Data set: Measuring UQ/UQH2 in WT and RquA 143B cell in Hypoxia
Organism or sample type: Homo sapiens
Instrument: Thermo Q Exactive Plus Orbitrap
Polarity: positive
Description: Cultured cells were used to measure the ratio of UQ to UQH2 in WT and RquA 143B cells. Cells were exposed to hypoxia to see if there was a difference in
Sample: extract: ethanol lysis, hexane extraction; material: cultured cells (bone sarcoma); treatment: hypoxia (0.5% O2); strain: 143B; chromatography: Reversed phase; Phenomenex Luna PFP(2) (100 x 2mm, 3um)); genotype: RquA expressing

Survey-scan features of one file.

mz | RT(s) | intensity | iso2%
938.782 | 47 | 7.5e4 | -
988.527 | 47 | 6.7e4 | -
670.424 | 47 | 5.2e4 | -
743.945 | 47 | 4.1e4 | -
666.826 | 47 | 1.8e5 | 22
734.812 | 47 | 1.2e5 | -
908.512 | 47 | 8.5e4 | -
700.503 | 47 | 8.2e4 | -
728.790 | 47 | 6.1e4 | -
882.489 | 47 | 5.1e4 | -
711.474 | 47 | 5.1e4 | -
921.547 | 47 | 4.8e4 | -
804.574 | 47 | 4.1e4 | -
796.778 | 47 | 3.5e4 | -
860.599 | 47 | 1.2e5 | -
802.804 | 47 | 7.8e4 | -
724.784 | 47 | 4.5e4 | -
818.763 | 47 | 4.3e4 | -
647.911 | 47 | 4.3e4 | -
724.411 | 47 | 4.3e4 | -
600.832 | 47 | 3.9e4 | -
912.558 | 47 | 3.8e4 | -
875.557 | 47 | 3.8e4 | -
614.811 | 47 | 1.1e5 | -
934.516 | 47 | 1.1e5 | -
840.528 | 47 | 1.0e5 | -
894.544 | 47 | 8.6e4 | -
682.800 | 47 | 8.2e4 | -
656.797 | 47 | 7.3e4 | -
802.546 | 47 | 7.2e4 | -
702.402 | 47 | 6.3e4 | -
861.628 | 47 | 5.9e4 | -
783.057 | 47 | 5.5e4 | -
750.795 | 47 | 4.9e4 | -
680.385 | 47 | 4.7e4 | -
676.780 | 47 | 4.2e4 | -
962.526 | 47 | 4.2e4 | -
916.533 | 47 | 4.0e4 | -
699.920 | 47 | 6.6e4 | -
721.934 | 47 | 5.6e4 | -
936.520 | 47 | 4.8e4 | -
630.783 | 47 | 4.4e4 | -
608.794 | 47 | 4.4e4 | -
698.777 | 47 | 3.4e4 | -
853.667 | 48 | 7.9e4 | -
701.405 | 48 | 7.8e4 | -
935.516 | 48 | 7.4e4 | -
902.593 | 48 | 5.1e4 | -
633.881 | 48 | 3.9e4 | -
865.645 | 48 | 3.9e4 | -
779.570 | 48 | 3.9e4 | -
842.516 | 48 | 3.6e4 | -
813.571 | 48 | 1.1e5 | -
868.525 | 48 | 9.7e4 | -
677.908 | 48 | 6.7e4 | -
926.512 | 48 | 6.5e4 | -
882.503 | 48 | 5.9e4 | -
804.556 | 48 | 5.6e4 | -
880.586 | 48 | 4.1e4 | -
895.554 | 48 | 3.7e4 | -
710.388 | 48 | 3.5e4 | -
883.518 | 48 | 3.4e4 | -
872.546 | 48 | 7.6e4 | -
655.896 | 48 | 5.5e4 | -
925.515 | 48 | 8.2e4 | -
854.658 | 48 | 7.2e4 | -
851.662 | 48 | 7.1e4 | -
924.680 | 49 | 5.5e4 | -
711.974 | 49 | 4.8e4 | -
804.546 | 49 | 4.3e4 | -
667.445 | 49 | 8.3e4 | -
689.457 | 49 | 7.2e4 | -
871.693 | 49 | 7.0e4 | -
908.681 | 49 | 5.1e4 | -
949.549 | 49 | 5.2e4 | -
645.934 | 49 | 6.2e4 | -
844.513 | 49 | 5.1e4 | -
801.661 | 49 | 1.5e5 | -
840.668 | 49 | 1.3e5 | -
764.612 | 49 | 1.2e5 | -
825.668 | 49 | 8.5e4 | -
861.513 | 49 | 7.4e4 | -
629.543 | 49 | 5.5e4 | -
983.561 | 49 | 5.2e4 | -
623.918 | 49 | 4.8e4 | -
928.630 | 49 | 1.4e5 | 22
716.567 | 49 | 6.5e4 | -
911.553 | 49 | 3.6e4 | -
862.656 | 49 | 7.8e4 | -
852.682 | 49 | 7.8e4 | -
645.432 | 49 | 7.7e4 | -
828.544 | 49 | 5.1e4 | -
708.549 | 49 | 4.9e4 | -
616.636 | 49 | 7.0e4 | -
850.677 | 49 | 5.7e4 | -
962.624 | 50 | 1.5e5 | 22
886.608 | 50 | 7.4e4 | -
848.669 | 50 | 5.9e4 | -
889.538 | 50 | 5.1e4 | -
939.531 | 50 | 3.9e4 | -
966.666 | 50 | 3.7e4 | -
830.533 | 50 | 1.2e5 | -
860.511 | 50 | 1.1e5 | -
761.478 | 50 | 8.5e4 | -
623.417 | 50 | 8.0e4 | -
755.561 | 50 | 4.5e4 | -
941.496 | 50 | 4.2e4 | -
842.718 | 50 | 5.3e4 | -
781.048 | 50 | 4.9e4 | -
846.660 | 50 | 3.8e4 | -
920.597 | 50 | 3.5e4 | -
679.511 | 50 | 1.5e5 | -
728.546 | 50 | 6.7e4 | -
922.629 | 50 | 1.1e5 | -
760.876 | 50 | 9.6e4 | -
862.507 | 50 | 4.8e4 | -
827.685 | 50 | 3.9e4 | -
844.518 | 50 | 5.8e4 | -
861.491 | 51 | 1.3e5 | -
651.533 | 51 | 1.1e5 | -
896.700 | 51 | 5.9e4 | -
700.530 | 51 | 7.0e4 | -
895.504 | 51 | 4.3e4 | -
888.543 | 51 | 8.2e4 | -
728.539 | 51 | 6.9e4 | -
604.526 | 51 | 4.6e4 | -
735.474 | 51 | 3.6e4 | -
904.593 | 51 | 1.4e5 | -
753.559 | 51 | 1.3e5 | -
846.512 | 51 | 1.1e5 | -
848.651 | 51 | 8.1e4 | -
841.703 | 51 | 8.0e4 | -
755.550 | 51 | 6.3e4 | -
773.070 | 51 | 5.4e4 | -
805.559 | 51 | 4.5e4 | -
902.094 | 51 | 4.3e4 | -
791.547 | 51 | 1.2e5 | -
850.681 | 51 | 9.3e4 | -
636.497 | 51 | 8.1e4 | -
856.579 | 51 | 7.9e4 | -
746.326 | 51 | 6.4e4 | -
858.589 | 51 | 5.3e4 | -
765.573 | 51 | 5.1e4 | -
652.540 | 51 | 5.0e4 | -
845.680 | 51 | 6.5e4 | -
923.610 | 51 | 5.7e4 | -
880.079 | 51 | 5.3e4 | -
898.563 | 51 | 4.5e4 | -
942.491 | 51 | 3.6e4 | -
727.546 | 51 | 1.8e5 | -
845.528 | 51 | 8.4e4 | -
849.658 | 51 | 4.5e4 | -
906.589 | 51 | 4.4e4 | -
794.063 | 52 | 3.8e4 | -
789.477 | 52 | 7.9e4 | -
701.525 | 52 | 3.9e4 | -
826.664 | 52 | 7.8e4 | -
866.679 | 52 | 7.6e4 | -
746.387 | 52 | 6.0e4 | -
734.356 | 52 | 4.5e4 | -
775.041 | 52 | 3.4e4 | -
854.543 | 52 | 7.2e4 | -
858.577 | 52 | 5.6e4 | -
680.501 | 52 | 4.8e4 | -
858.060 | 52 | 7.6e4 | -
868.498 | 52 | 4.1e4 | -
734.469 | 53 | 7.9e4 | -
850.495 | 53 | 7.1e4 | -
765.582 | 53 | 4.3e4 | -
901.584 | 53 | 4.4e4 | -
855.549 | 53 | 4.2e4 | -
789.052 | 53 | 3.6e4 | -
857.567 | 53 | 1.1e5 | -
858.588 | 53 | 6.1e4 | -
807.600 | 53 | 1.1e5 | -
781.059 | 53 | 5.3e4 | -
702.546 | 53 | 4.0e4 | -
879.570 | 53 | 5.3e4 | -
836.053 | 53 | 8.3e4 | -
886.527 | 53 | 3.6e4 | -
761.477 | 54 | 1.1e5 | -
728.549 | 54 | 6.8e4 | -
866.664 | 54 | 4.2e4 | -
648.457 | 54 | 4.6e4 | -
862.659 | 54 | 7.6e4 | -
845.690 | 54 | 7.2e4 | -
905.602 | 54 | 8.5e4 | -
850.470 | 54 | 7.7e4 | -
880.587 | 54 | 4.9e4 | -
903.571 | 54 | 3.4e4 | -
842.714 | 54 | 7.5e4 | -
851.678 | 54 | 5.5e4 | -
775.033 | 54 | 4.4e4 | -
815.072 | 54 | 4.0e4 | -
814.020 | 54 | 1.1e5 | -
743.505 | 54 | 9.6e4 | -
691.459 | 54 | 4.2e4 | -
886.540 | 54 | 4.0e4 | -
846.663 | 54 | 3.9e4 | -
862.633 | 54 | 6.7e4 | -
760.061 | 54 | 3.9e4 | -
681.465 | 54 | 3.5e4 | -
765.565 | 55 | 6.0e4 | -
760.218 | 55 | 5.4e4 | -
729.412 | 55 | 5.3e4 | -
849.671 | 55 | 5.2e4 | -
889.542 | 55 | 4.4e4 | -
713.443 | 55 | 1.1e5 | -
793.042 | 55 | 3.5e4 | -
747.995 | 55 | 7.1e4 | -
902.570 | 55 | 4.6e4 | -
862.509 | 55 | 4.4e4 | -
792.021 | 55 | 1.2e5 | -
765.576 | 55 | 6.2e4 | -
601.521 | 55 | 4.0e4 | -
694.568 | 56 | 1.2e5 | -
862.655 | 56 | 7.4e4 | -
716.556 | 56 | 7.1e4 | -
856.582 | 56 | 6.4e4 | -
909.550 | 56 | 4.3e4 | -
887.562 | 56 | 1.4e5 | -
770.008 | 56 | 9.6e4 | -
667.472 | 56 | 6.5e4 | -
868.484 | 56 | 3.9e4 | -
722.469 | 56 | 1.2e5 | -
747.973 | 56 | 8.7e4 | -
851.669 | 56 | 5.8e4 | -
742.558 | 56 | 1.5e5 | -
669.421 | 56 | 1.0e5 | -
685.386 | 56 | 5.8e4 | -
831.555 | 56 | 4.9e4 | -
725.523 | 56 | 1.4e5 | -
647.448 | 56 | 1.1e5 | -
843.716 | 56 | 5.2e4 | -
723.470 | 56 | 5.2e4 | -
886.509 | 56 | 5.0e4 | -
629.538 | 56 | 8.2e4 | -
844.533 | 56 | 7.7e4 | -
850.468 | 57 | 7.9e4 | -
794.056 | 57 | 3.7e4 | -
703.463 | 57 | 1.1e5 | -
872.539 | 57 | 3.4e4 | -
866.674 | 57 | 8.6e4 | -
902.557 | 57 | 4.0e4 | -
768.046 | 57 | 3.6e4 | -
654.445 | 57 | 1.5e5 | -
830.567 | 57 | 7.4e4 | -
773.068 | 57 | 5.2e4 | -
849.655 | 57 | 4.9e4 | -
805.554 | 57 | 4.9e4 | -
767.053 | 57 | 3.5e4 | -
791.547 | 57 | 1.6e5 | -
725.982 | 57 | 9.0e4 | -
847.530 | 57 | 4.9e4 | -
874.552 | 57 | 3.8e4 | -
802.067 | 57 | 3.7e4 | -
760.876 | 57 | 1.4e5 | -
625.394 | 57 | 1.1e5 | -
746.887 | 57 | 6.7e4 | -
747.995 | 57 | 6.4e4 | -
728.544 | 57 | 6.2e4 | -
886.529 | 57 | 4.8e4 | -
682.459 | 57 | 4.0e4 | -
819.595 | 57 | 8.7e4 | -
865.658 | 57 | 7.8e4 | -
641.365 | 57 | 6.3e4 | -
655.444 | 57 | 5.6e4 | -
648.458 | 57 | 3.6e4 | -
603.412 | 58 | 9.1e4 | -
850.489 | 58 | 7.4e4 | -
761.359 | 58 | 5.7e4 | -
640.637 | 58 | 3.7e4 | -
819.602 | 58 | 8.7e4 | -
788.050 | 58 | 7.0e4 | -
780.056 | 58 | 5.8e4 | -
761.041 | 58 | 4.4e4 | -
905.600 | 58 | 8.0e4 | -
755.551 | 58 | 5.9e4 | -
885.550 | 58 | 4.7e4 | -
784.041 | 58 | 4.1e4 | -
703.978 | 58 | 7.4e4 | -
844.525 | 58 | 5.8e4 | -
842.701 | 58 | 8.2e4 | -
765.578 | 58 | 6.5e4 | -
604.538 | 58 | 6.2e4 | -
734.301 | 58 | 5.9e4 | -
831.564 | 58 | 5.2e4 | -
761.217 | 58 | 4.2e4 | -
717.570 | 58 | 3.9e4 | -
941.491 | 58 | 3.5e4 | -
743.576 | 58 | 1.0e5 | -
610.418 | 58 | 8.5e4 | -
888.542 | 58 | 8.5e4 | -
781.053 | 58 | 6.9e4 | -
716.553 | 58 | 6.7e4 | -
681.964 | 58 | 6.6e4 | -
700.522 | 59 | 5.3e4 | -
770.020 | 59 | 4.7e4 | -
894.693 | 59 | 4.4e4 | -
852.507 | 59 | 4.7e4 | -
725.516 | 59 | 1.3e5 | -
681.452 | 59 | 9.4e4 | -
635.424 | 59 | 6.2e4 | -
789.052 | 59 | 4.1e4 | -
906.595 | 59 | 3.8e4 | -
634.413 | 59 | 1.5e5 | -
750.645 | 59 | 6.2e4 | -
795.066 | 59 | 3.9e4 | -
868.488 | 59 | 5.8e4 | -
880.587 | 59 | 3.6e4 | -
856.591 | 59 | 4.9e4 | -
850.473 | 60 | 7.6e4 | -
728.556 | 60 | 6.0e4 | -
659.948 | 60 | 5.1e4 | -
794.063 | 60 | 3.6e4 | -
737.580 | 60 | 1.8e5 | -
843.736 | 60 | 7.0e4 | -
849.671 | 60 | 6.9e4 | -
735.475 | 60 | 4.1e4 | -
662.515 | 60 | 3.8e4 | -
860.492 | 60 | 1.7e5 | -
830.563 | 60 | 7.2e4 | -
833.589 | 60 | 7.0e4 | -
847.522 | 60 | 5.8e4 | -
847.533 | 60 | 4.0e4 | -
890.663 | 60 | 3.7e4 | -
876.544 | 60 | 4.8e4 | -
725.532 | 60 | 1.1e5 | -
862.655 | 60 | 8.3e4 | -
905.606 | 60 | 7.7e4 | -
841.719 | 60 | 9.6e4 | -
700.526 | 60 | 5.2e4 | -
846.678 | 60 | 4.9e4 | -
637.933 | 60 | 3.7e4 | -
708.552 | 60 | 3.6e4 | -
728.546 | 61 | 5.4e4 | -
804.555 | 61 | 4.2e4 | -
746.387 | 61 | 6.8e4 | -
604.527 | 61 | 4.9e4 | -
822.483 | 61 | 3.5e4 | -
765.568 | 61 | 7.5e4 | -
794.063 | 61 | 3.6e4 | -
868.483 | 61 | 4.6e4 | -
790.539 | 61 | 1.5e5 | -
634.416 | 61 | 4.1e4 | -
852.500 | 61 | 5.5e4 | -
843.719 | 61 | 4.5e4 | -
906.600 | 61 | 3.8e4 | -
791.644 | 62 | 6.2e4 | -
681.461 | 62 | 5.2e4 | -
637.427 | 62 | 4.2e4 | -
807.593 | 62 | 1.2e5 | -
847.531 | 62 | 4.4e4 | -
889.563 | 62 | 3.9e4 | -
856.582 | 62 | 6.1e4 | -
618.345 | 62 | 6.7e4 | -
902.569 | 62 | 4.4e4 | -
802.071 | 62 | 3.9e4 | -
801.057 | 62 | 3.5e4 | -
890.668 | 62 | 3.5e4 | -
775.034 | 62 | 3.5e4 | -
905.600 | 62 | 6.3e4 | -
990.657 | 63 | 4.6e4 | -
846.658 | 63 | 4.5e4 | -
760.958 | 63 | 4.2e4 | -
853.501 | 63 | 4.0e4 | -
862.499 | 63 | 3.8e4 | -
728.547 | 63 | 6.5e4 | -
731.586 | 63 | 1.5e5 | -
761.303 | 63 | 9.2e4 | -
878.662 | 63 | 3.7e4 | -
702.541 | 64 | 3.8e4 | -
807.590 | 64 | 1.2e5 | -
946.614 | 64 | 9.0e4 | -
734.355 | 64 | 4.7e4 | -
768.267 | 64 | 4.3e4 | -
851.498 | 64 | 4.0e4 | -
947.637 | 64 | 4.8e4 | -
647.458 | 64 | 9.6e4 | -
888.552 | 64 | 7.9e4 | -
604.538 | 64 | 4.7e4 | -
768.332 | 64 | 4.0e4 | -
634.454 | 64 | 3.6e4 | -
849.674 | 64 | 6.1e4 | -
851.673 | 64 | 6.0e4 | -
843.738 | 64 | 5.7e4 | -
708.551 | 64 | 4.6e4 | -
888.538 | 64 | 7.2e4 | -
850.473 | 64 | 6.3e4 | -
822.480 | 64 | 3.6e4 | -
863.649 | 64 | 3.8e4 | -
885.550 | 65 | 4.3e4 | -
750.651 | 65 | 7.6e4 | -
851.500 | 65 | 3.9e4 | -
849.659 | 65 | 4.7e4 | -
846.662 | 65 | 4.6e4 | -
902.608 | 65 | 1.3e5 | -
903.600 | 65 | 6.7e4 | -
890.669 | 65 | 3.5e4 | -
790.539 | 65 | 1.5e5 | -
